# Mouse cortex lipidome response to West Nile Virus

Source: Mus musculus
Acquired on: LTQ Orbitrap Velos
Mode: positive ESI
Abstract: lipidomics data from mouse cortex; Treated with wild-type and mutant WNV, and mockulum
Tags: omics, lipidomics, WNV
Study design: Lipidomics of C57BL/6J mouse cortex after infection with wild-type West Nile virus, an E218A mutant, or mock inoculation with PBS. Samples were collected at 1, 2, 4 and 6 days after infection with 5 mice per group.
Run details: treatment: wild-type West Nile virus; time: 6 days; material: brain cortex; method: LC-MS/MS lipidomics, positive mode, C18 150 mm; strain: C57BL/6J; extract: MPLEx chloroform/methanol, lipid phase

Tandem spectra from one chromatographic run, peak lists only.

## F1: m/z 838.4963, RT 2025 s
|Product m/z|Rel. Int.|
|---|---|
|133.086|1|
|184.073|10|
|207.998|2|
|219.174|4|
|227.200|4|
|255.232|3|
|282.146|4|
|283.263|4|
|325.151|2|
|341.305|1|
|368.157|1|
|380.158|6|
|386.168|1|
|398.168|12|
|546.255|1|
|560.271|1|
|564.274|1|
|584.309|5|
|586.329|1|
|599.344|1|
|600.336|1|
|602.319|29|
|620.329|16|
|653.541|1|
|697.497|2|
|782.434|3|
|795.478|1|
|838.496|100|

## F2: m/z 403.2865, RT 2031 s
|Product m/z|Rel. Int.|
|---|---|
|170.047|11|
|198.192|3|
|200.215|3|
|206.009|27|
|264.213|4|
|320.191|54|
|384.324|4|
|386.265|100|

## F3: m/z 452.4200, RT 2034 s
|Product m/z|Rel. Int.|
|---|---|
|113.962|6|
|128.953|34|
|131.981|6|
|170.905|7|
|174.149|100|
|196.132|11|
|267.207|9|
|273.030|6|
|411.171|8|

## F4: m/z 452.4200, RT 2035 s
|Product m/z|Rel. Int.|
|---|---|
|123.076|9|
|130.929|11|
|157.054|8|
|165.164|8|
|196.126|16|
|213.098|9|
|233.226|8|
|267.227|10|
|295.062|12|
|317.212|24|
|367.112|24|
|368.249|18|
|371.208|9|
|374.407|12|
|389.226|34|
|392.105|35|
|393.249|8|
|394.410|39|
|398.340|7|
|403.278|8|
|405.703|9|
|406.667|40|
|407.382|87|
|411.078|11|
|433.767|27|
|434.523|56|
|435.407|100|
|436.282|23|

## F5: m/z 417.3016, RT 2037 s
|Product m/z|Rel. Int.|
|---|---|
|170.021|9|
|205.999|27|
|212.207|3|
|214.209|3|
|278.238|4|
|304.218|9|
|305.263|7|
|334.206|50|
|372.267|1|
|381.393|1|
|399.390|4|
|400.252|100|
|401.217|2|

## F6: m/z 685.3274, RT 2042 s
|Product m/z|Rel. Int.|
|---|---|
|222.051|5|
|295.107|3|
|296.085|3|
|341.164|7|
|342.095|8|
|355.076|11|
|356.100|10|
|367.275|3|
|401.044|3|
|429.081|48|
|430.074|100|
|456.966|2|
|525.693|5|
|561.551|3|
|599.732|3|
|601.245|3|
|606.812|2|
|621.703|6|
|622.705|8|
|625.766|5|
|626.705|4|
|627.600|4|
|641.059|4|
|650.385|3|
|658.319|3|
|667.376|24|
|668.318|62|
|676.320|5|

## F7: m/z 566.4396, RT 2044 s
|Product m/z|Rel. Int.|
|---|---|
|299.280|5|
|313.054|2|
|331.088|2|
|340.041|2|
|345.206|3|
|357.332|2|
|369.351|21|
|409.007|2|
|415.001|3|
|425.314|10|
|426.295|3|
|436.300|2|
|451.515|2|
|473.483|2|
|476.690|2|
|478.899|2|
|480.774|4|
|503.400|11|
|506.410|6|
|508.382|2|
|509.232|8|
|521.580|6|
|522.507|5|
|523.865|2|
|531.547|2|
|539.422|6|
|548.343|27|
|549.497|100|

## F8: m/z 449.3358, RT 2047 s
|Product m/z|Rel. Int.|
|---|---|
|123.101|6|
|183.137|8|
|186.069|7|
|246.943|5|
|261.218|5|
|277.278|5|
|290.205|9|
|305.189|5|
|319.291|6|
|321.222|5|
|330.272|5|
|335.224|8|
|357.286|5|
|363.922|12|
|366.306|5|
|371.141|9|
|373.264|12|
|377.419|7|
|389.831|6|
|391.125|7|
|393.176|13|
|403.399|7|
|404.177|11|
|405.188|13|
|413.225|11|
|431.296|100|
|432.195|23|
|433.034|7|

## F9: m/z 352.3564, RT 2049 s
|Product m/z|Rel. Int.|
|---|---|
|88.033|100|
|97.063|10|
|149.102|8|
|156.156|14|
|170.188|36|
|176.147|8|
|179.128|7|
|184.118|52|
|198.145|27|
|212.114|21|
|226.228|18|
|240.218|31|
|247.237|62|
|254.241|69|
|265.160|22|
|266.890|9|
|268.247|43|
|270.264|11|
|282.229|74|
|289.151|24|
|292.126|9|
|296.333|54|
|307.252|11|
|310.204|12|
|317.206|25|
|324.191|12|
|334.263|59|
|335.352|85|

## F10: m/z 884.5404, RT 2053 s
|Product m/z|Rel. Int.|
|---|---|
|101.878|5|
|184.073|28|
|265.793|5|
|282.890|4|
|288.184|5|
|297.252|4|
|465.233|8|
|513.235|10|
|625.847|5|
|727.925|5|
|797.505|100|

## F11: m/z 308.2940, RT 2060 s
|Product m/z|Rel. Int.|
|---|---|
|100.113|4|
|124.054|5|
|128.957|6|
|137.958|4|
|149.999|16|
|151.153|9|
|152.163|5|
|154.081|14|
|169.075|6|
|178.222|7|
|182.002|8|
|185.095|9|
|192.121|10|
|201.923|7|
|203.218|5|
|212.233|7|
|216.086|7|
|222.142|13|
|232.962|4|
|244.167|7|
|248.148|11|
|249.120|15|
|263.973|12|
|266.881|8|
|273.324|12|
|290.206|100|
|291.218|43|
|296.052|5|

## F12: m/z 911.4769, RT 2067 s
|Product m/z|Rel. Int.|
|---|---|
|124.937|2|
|142.948|1|
|176.992|4|
|198.974|1|
|373.211|3|
|385.272|1|
|407.254|1|
|509.203|35|
|527.213|23|
|561.259|1|
|583.240|3|
|911.479|100|

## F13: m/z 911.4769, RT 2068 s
|Product m/z|Rel. Int.|
|---|---|
|509.189|100|
|510.154|15|
|527.227|4|
|561.362|1|
|893.438|3|
|894.496|2|

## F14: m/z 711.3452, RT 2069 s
|Product m/z|Rel. Int.|
|---|---|
|183.076|10|
|211.089|10|
|227.214|10|
|273.177|14|
|309.316|12|
|331.838|13|
|350.219|11|
|482.896|22|
|490.471|11|
|519.529|11|
|522.365|33|
|583.453|16|
|590.688|16|
|591.817|15|
|592.600|13|
|612.548|14|
|623.463|11|
|625.643|17|
|635.525|10|
|648.631|9|
|650.674|16|
|652.606|32|
|660.527|9|
|666.399|100|
|679.782|11|
|683.455|13|
|692.556|11|
|693.547|47|

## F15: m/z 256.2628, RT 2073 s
|Product m/z|Rel. Int.|
|---|---|
|81.113|9|
|83.100|14|
|87.966|4|
|95.070|16|
|100.130|14|
|123.073|8|
|129.027|13|
|137.086|6|
|144.094|27|
|156.082|10|
|158.962|12|
|168.077|10|
|172.130|28|
|177.180|24|
|180.107|11|
|181.040|10|
|186.196|12|
|191.199|6|
|198.201|41|
|206.175|8|
|211.108|20|
|214.076|8|
|218.145|16|
|219.227|15|
|220.256|48|
|237.264|27|
|238.172|100|
|239.137|52|

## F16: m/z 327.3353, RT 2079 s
|Product m/z|Rel. Int.|
|---|---|
|95.085|6|
|97.101|4|
|98.984|100|
|134.965|4|
|153.069|20|
|164.920|11|
|171.080|6|
|174.992|9|
|215.069|6|
|228.095|6|
|229.101|9|
|233.036|46|
|251.046|17|
|273.269|12|
|284.292|4|

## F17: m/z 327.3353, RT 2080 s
|Product m/z|Rel. Int.|
|---|---|
|96.935|2|
|113.015|3|
|169.081|2|
|175.013|17|
|193.203|2|
|197.053|6|
|221.134|3|
|225.194|2|
|235.070|4|
|242.005|3|
|245.182|8|
|250.943|100|
|251.727|4|
|253.210|5|
|254.035|2|
|255.320|7|
|263.265|3|
|267.157|11|
|268.215|4|
|271.154|4|
|272.219|13|
|273.289|20|
|281.297|47|
|285.089|9|
|285.960|3|
|291.081|7|
|299.229|6|
|309.301|24|

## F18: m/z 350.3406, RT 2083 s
|Product m/z|Rel. Int.|
|---|---|
|88.098|10|
|137.139|8|
|147.124|7|
|175.176|8|
|196.096|7|
|198.176|9|
|205.091|7|
|206.140|7|
|226.195|7|
|233.137|11|
|235.261|8|
|240.279|15|
|245.252|9|
|248.179|13|
|249.110|12|
|265.077|25|
|266.233|17|
|266.926|10|
|276.123|10|
|280.252|16|
|290.232|12|
|294.294|10|
|305.373|25|
|314.227|9|
|315.259|48|
|322.008|10|
|332.322|41|
|333.295|100|

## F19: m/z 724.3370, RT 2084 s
|Product m/z|Rel. Int.|
|---|---|
|183.972|9|
|192.091|7|
|276.200|6|
|339.304|11|
|364.376|6|
|431.426|8|
|504.142|6|
|505.104|6|
|535.125|7|
|561.915|10|
|583.451|20|
|584.417|8|
|603.593|11|
|604.600|12|
|625.548|100|
|626.541|63|
|633.488|6|
|639.049|5|
|642.391|8|
|643.631|8|
|665.324|12|
|666.028|10|
|679.058|14|
|683.278|16|
|705.508|15|
|706.552|50|
|707.513|14|
|714.443|8|

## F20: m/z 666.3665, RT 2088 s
|Product m/z|Rel. Int.|
|---|---|
|213.164|1|
|215.143|3|
|223.052|4|
|243.174|1|
|271.206|7|
|279.115|10|
|335.177|10|
|433.154|6|
|453.122|9|
|509.186|41|
|565.248|13|
|621.310|100|

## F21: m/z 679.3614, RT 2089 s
|Product m/z|Rel. Int.|
|---|---|
|129.962|10|
|222.741|35|
|257.028|12|
|327.264|28|
|339.253|41|
|398.160|16|
|440.221|22|
|486.963|12|
|539.539|11|
|543.193|14|
|563.400|100|
|595.201|21|
|597.541|22|
|607.624|12|
|619.541|9|
|662.613|26|

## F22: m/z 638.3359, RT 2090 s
|Product m/z|Rel. Int.|
|---|---|
|115.989|2|
|126.158|2|
|128.954|2|
|225.744|2|
|243.300|2|
|262.949|2|
|337.024|6|
|393.083|9|
|394.089|10|
|405.341|2|
|409.878|2|
|462.081|2|
|470.119|4|
|480.032|2|
|525.181|8|
|526.183|38|
|581.242|12|
|582.245|100|

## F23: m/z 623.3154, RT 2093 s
|Product m/z|Rel. Int.|
|---|---|
|216.077|3|
|241.121|3|
|242.105|5|
|243.102|3|
|271.152|5|
|272.153|6|
|273.141|5|
|279.056|4|
|280.060|6|
|281.062|3|
|296.053|3|
|335.194|6|
|336.127|10|
|337.130|8|
|352.211|3|
|377.097|3|
|378.082|5|
|379.070|4|
|433.126|16|
|434.140|44|
|435.129|45|
|454.153|5|
|455.197|6|
|509.228|4|
|510.175|20|
|511.171|35|
|566.269|24|
|567.244|100|

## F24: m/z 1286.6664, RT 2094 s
|Product m/z|Rel. Int.|
|---|---|
|644.316|44|
|790.706|19|
|823.553|37|
|832.374|16|
|838.324|10|
|942.828|29|
|1020.289|61|
|1022.714|36|
|1054.931|13|
|1086.739|65|
|1189.816|30|
|1228.231|100|
|1241.810|51|
|1242.534|59|
|1244.346|30|
|1255.012|15|
|1268.784|69|

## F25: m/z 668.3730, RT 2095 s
|Product m/z|Rel. Int.|
|---|---|
|147.117|3|
|215.143|4|
|216.146|3|
|223.052|13|
|224.055|9|
|225.057|3|
|271.206|4|
|272.209|6|
|273.212|3|
|279.114|10|
|280.118|11|
|281.120|5|
|335.177|2|
|336.180|4|
|337.183|3|
|378.095|3|
|433.154|6|
|434.157|16|
|435.159|15|
|453.123|4|
|454.126|13|
|455.128|14|
|509.186|4|
|510.188|21|
|511.191|33|
|567.254|4|
|622.314|12|
|623.316|100|

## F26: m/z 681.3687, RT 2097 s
|Product m/z|Rel. Int.|
|---|---|
|139.168|18|
|231.186|78|
|251.259|30|
|294.070|35|
|339.346|37|
|343.349|19|
|369.375|68|
|480.206|57|
|492.205|19|
|525.376|36|
|559.329|9|
|566.305|22|
|573.889|40|
|597.757|43|
|608.471|22|
|622.317|100|
|636.343|22|
|637.368|29|
|642.289|21|
|663.382|92|

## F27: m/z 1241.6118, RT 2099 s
|Product m/z|Rel. Int.|
|---|---|
|621.348|100|
|857.552|20|
|880.258|17|
|889.599|5|
|911.652|27|
|939.963|13|
|941.197|6|
|1151.329|30|
|1156.012|12|
|1207.615|18|

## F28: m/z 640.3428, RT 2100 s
|Product m/z|Rel. Int.|
|---|---|
|293.078|10|
|387.279|23|
|394.419|15|
|454.180|6|
|461.503|12|
|499.341|17|
|528.228|6|
|553.102|20|
|554.730|24|
|570.378|17|
|581.318|12|
|583.585|34|
|605.509|28|
|609.817|14|
|623.249|100|

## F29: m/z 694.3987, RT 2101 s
|Product m/z|Rel. Int.|
|---|---|
|184.036|12|
|210.047|8|
|231.003|4|
|249.007|10|
|294.113|12|
|323.671|4|
|376.196|39|
|428.341|45|
|550.431|31|
|591.587|16|
|601.708|39|
|621.370|17|
|636.240|24|
|638.402|100|
|644.883|49|
|687.058|21|

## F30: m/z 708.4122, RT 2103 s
|Product m/z|Rel. Int.|
|---|---|
|184.024|45|
|247.993|11|
|392.415|57|
|401.200|22|
|519.616|22|
|554.462|33|
|578.457|34|
|586.939|29|
|621.569|50|
|623.103|28|
|634.140|28|
|659.457|28|
|690.463|100|
|691.173|15|
|697.052|13|

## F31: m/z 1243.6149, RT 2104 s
|Product m/z|Rel. Int.|
|---|---|
|435.120|2|
|502.446|10|
|509.206|7|
|510.389|5|
|566.250|3|
|621.311|52|
|622.361|100|
|623.370|65|
|671.460|5|
|734.212|3|
|773.698|6|
|890.347|3|
|911.428|2|
|953.203|1|
|1031.633|3|
|1084.458|4|
|1156.456|5|
|1211.478|3|
|1217.759|11|
|1221.232|20|

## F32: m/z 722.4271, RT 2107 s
|Product m/z|Rel. Int.|
|---|---|
|312.240|28|
|319.129|75|
|349.970|20|
|352.196|39|
|460.106|11|
|526.121|38|
|537.426|16|
|581.438|100|
|638.010|64|
|666.556|65|
|667.234|38|
|704.383|29|

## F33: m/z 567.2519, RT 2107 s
|Product m/z|Rel. Int.|
|---|---|
|160.045|1|
|184.134|2|
|215.267|2|
|225.040|3|
|242.135|4|
|271.255|9|
|272.935|8|
|279.071|3|
|280.004|2|
|281.090|3|
|335.195|5|
|336.142|4|
|337.265|7|
|348.948|1|
|351.035|1|
|353.368|2|
|362.980|2|
|377.202|2|
|378.167|11|
|379.171|5|
|453.359|2|
|454.127|7|
|455.211|7|
|509.479|4|
|510.213|12|
|511.204|100|
|512.209|2|
|512.987|2|

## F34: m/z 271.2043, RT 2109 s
|Product m/z|Rel. Int.|
|---|---|
|121.091|7|
|145.098|2|
|159.062|39|
|173.070|3|
|197.216|4|
|215.133|100|

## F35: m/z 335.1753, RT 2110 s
|Product m/z|Rel. Int.|
|---|---|
|157.078|3|
|158.996|4|
|197.108|2|
|205.009|5|
|213.208|11|
|215.177|5|
|223.063|23|
|231.146|1|
|241.133|1|
|243.221|50|
|253.283|3|
|261.173|1|
|267.059|1|
|269.219|1|
|271.144|39|
|277.186|14|
|279.111|100|
|280.126|1|
|281.079|7|
|281.922|1|
|283.171|5|
|295.254|1|
|305.136|4|

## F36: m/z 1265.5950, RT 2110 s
|Product m/z|Rel. Int.|
|---|---|
|375.445|1|
|643.353|35|
|644.344|100|
|645.358|35|
|646.045|2|
|718.381|2|
|977.986|2|
|1190.663|4|
|1201.513|3|
|1250.873|3|

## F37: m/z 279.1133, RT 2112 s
|Product m/z|Rel. Int.|
|---|---|
|166.148|10|
|197.163|18|
|215.178|24|
|219.165|8|
|223.111|100|
|261.065|37|
|262.263|5|

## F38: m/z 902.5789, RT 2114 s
|Product m/z|Rel. Int.|
|---|---|
|283.028|3|
|509.152|7|
|618.176|10|
|643.587|34|
|711.086|3|
|815.537|100|
|816.652|39|
|834.357|2|
|844.401|3|
|857.965|3|
|866.289|12|
|885.814|3|

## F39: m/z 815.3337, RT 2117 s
|Product m/z|Rel. Int.|
|---|---|
|334.146|23|
|465.381|100|
|485.986|7|
|505.360|45|
|549.508|24|
|578.714|12|
|581.504|10|
|608.617|22|
|615.140|16|
|643.731|14|
|673.688|59|
|717.691|64|
|729.805|19|
|759.572|32|
|772.546|18|
|786.186|22|
|794.873|24|

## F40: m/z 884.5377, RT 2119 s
|Product m/z|Rel. Int.|
|---|---|
|293.091|14|
|348.335|15|
|556.114|31|
|573.266|5|
|600.328|45|
|624.682|24|
|643.297|22|
|668.191|11|
|719.282|9|
|740.604|27|
|751.430|12|
|796.882|16|
|797.518|49|
|799.142|9|
|824.713|19|
|825.326|10|
|827.536|22|
|848.994|27|
|866.048|16|
|866.926|16|
|867.627|10|
|876.357|20|
|884.543|100|

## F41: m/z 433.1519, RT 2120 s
|Product m/z|Rel. Int.|
|---|---|
|141.054|1|
|147.172|2|
|162.926|2|
|187.050|2|
|193.022|1|
|197.206|2|
|213.216|2|
|215.125|11|
|221.222|3|
|223.076|16|
|226.979|2|
|244.984|17|
|249.106|1|
|271.215|2|
|279.101|40|
|280.141|1|
|321.005|48|
|321.871|3|
|335.088|1|
|359.276|2|
|377.059|100|
|378.103|2|
|433.150|44|

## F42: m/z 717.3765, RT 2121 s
|Product m/z|Rel. Int.|
|---|---|
|93.925|6|
|97.076|16|
|159.920|6|
|163.111|18|
|205.036|6|
|217.158|32|
|219.174|100|
|225.023|6|
|242.931|6|
|246.268|7|
|293.280|6|
|316.065|6|
|334.275|6|
|350.843|7|
|422.173|6|
|482.198|10|
|655.068|7|

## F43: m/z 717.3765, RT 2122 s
|Product m/z|Rel. Int.|
|---|---|
|154.935|91|
|163.122|28|
|179.166|68|
|184.070|20|
|241.079|43|
|293.277|22|
|295.181|14|
|377.228|58|
|378.354|53|
|388.471|36|
|461.407|59|
|522.184|36|
|602.451|100|
|658.755|69|
|681.102|66|
|699.276|73|

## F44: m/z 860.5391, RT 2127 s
|Product m/z|Rel. Int.|
|---|---|
|226.912|10|
|465.310|12|
|508.475|8|
|509.121|8|
|526.464|21|
|575.294|10|
|576.251|51|
|653.919|31|
|674.289|15|
|675.547|100|
|683.843|14|
|694.674|10|
|708.433|15|
|715.368|9|
|716.994|20|
|750.339|11|
|771.788|15|
|773.457|61|
|776.036|21|
|801.687|46|
|803.480|11|
|804.511|30|
|816.165|11|
|817.592|11|
|836.521|8|
|837.459|12|
|842.601|36|
|852.542|16|

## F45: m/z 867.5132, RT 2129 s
|Product m/z|Rel. Int.|
|---|---|
|311.277|6|
|383.430|5|
|384.305|7|
|385.294|32|
|403.295|5|
|407.263|5|
|408.210|6|
|463.428|5|
|481.359|37|
|482.326|58|
|483.298|44|
|504.685|5|
|505.289|32|
|506.352|98|
|507.318|59|
|570.527|5|
|607.531|6|
|695.702|12|
|705.703|8|
|769.487|8|
|782.664|29|
|793.543|5|
|795.573|5|
|809.499|19|
|824.746|6|
|845.010|7|
|849.603|100|
|850.542|11|

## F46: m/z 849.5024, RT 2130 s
|Product m/z|Rel. Int.|
|---|---|
|185.111|12|
|227.122|9|
|293.178|21|
|311.305|16|
|351.370|9|
|383.268|13|
|385.274|84|
|463.427|10|
|467.315|18|
|565.076|10|
|575.569|9|
|663.290|9|
|677.557|17|
|690.556|10|
|695.562|35|
|709.251|34|
|717.414|9|
|729.297|15|
|741.327|11|
|757.646|17|
|762.688|10|
|775.610|38|
|789.962|10|
|790.618|19|
|806.510|11|
|817.668|14|
|818.915|16|
|831.587|100|

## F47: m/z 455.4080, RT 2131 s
|Product m/z|Rel. Int.|
|---|---|
|95.085|9|
|117.071|7|
|128.954|18|
|184.235|6|
|223.051|90|
|224.055|100|
|224.885|7|
|225.057|82|
|241.063|14|
|242.065|22|
|243.067|19|
|254.294|7|
|271.829|6|
|282.124|7|
|344.023|7|
|350.970|6|
|398.061|22|
|399.065|60|
|400.413|6|
|437.197|6|

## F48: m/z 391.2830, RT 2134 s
|Product m/z|Rel. Int.|
|---|---|
|128.900|22|
|151.147|20|
|177.144|45|
|195.207|32|
|251.025|38|
|279.097|12|
|280.138|55|
|292.287|36|
|302.214|24|
|306.957|27|
|313.290|39|
|317.310|87|
|323.655|100|
|345.265|27|
|359.370|53|
|373.391|91|

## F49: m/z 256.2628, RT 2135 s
|Product m/z|Rel. Int.|
|---|---|
|71.083|18|
|97.102|11|
|102.105|40|
|110.879|19|
|116.126|83|
|130.112|72|
|136.928|12|
|144.128|15|
|168.115|31|
|172.136|15|
|178.178|25|
|195.179|29|
|196.100|56|
|210.137|12|
|237.928|100|
|239.178|31|

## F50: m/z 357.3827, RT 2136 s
|Product m/z|Rel. Int.|
|---|---|
|96.863|16|
|115.028|13|
|168.128|6|
|180.965|25|
|193.194|36|
|206.921|15|
|239.015|50|
|245.251|38|
|269.039|72|
|270.935|21|
|274.041|28|
|276.093|37|
|285.293|16|
|292.162|20|
|299.222|23|
|311.277|55|
|324.384|18|
|329.131|14|
|339.135|100|
|340.189|62|
|347.084|13|

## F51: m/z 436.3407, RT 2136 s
|Product m/z|Rel. Int.|
|---|---|
|95.086|3|
|98.984|100|
|99.990|4|
|100.919|3|
|128.954|7|
|147.840|3|
|149.023|13|
|154.122|15|
|155.126|10|
|155.897|7|
|162.082|3|
|166.145|3|
|171.149|7|
|173.160|3|
|182.220|3|
|210.950|4|
|212.947|3|
|251.047|4|
|314.286|3|
|378.048|3|
|393.874|3|
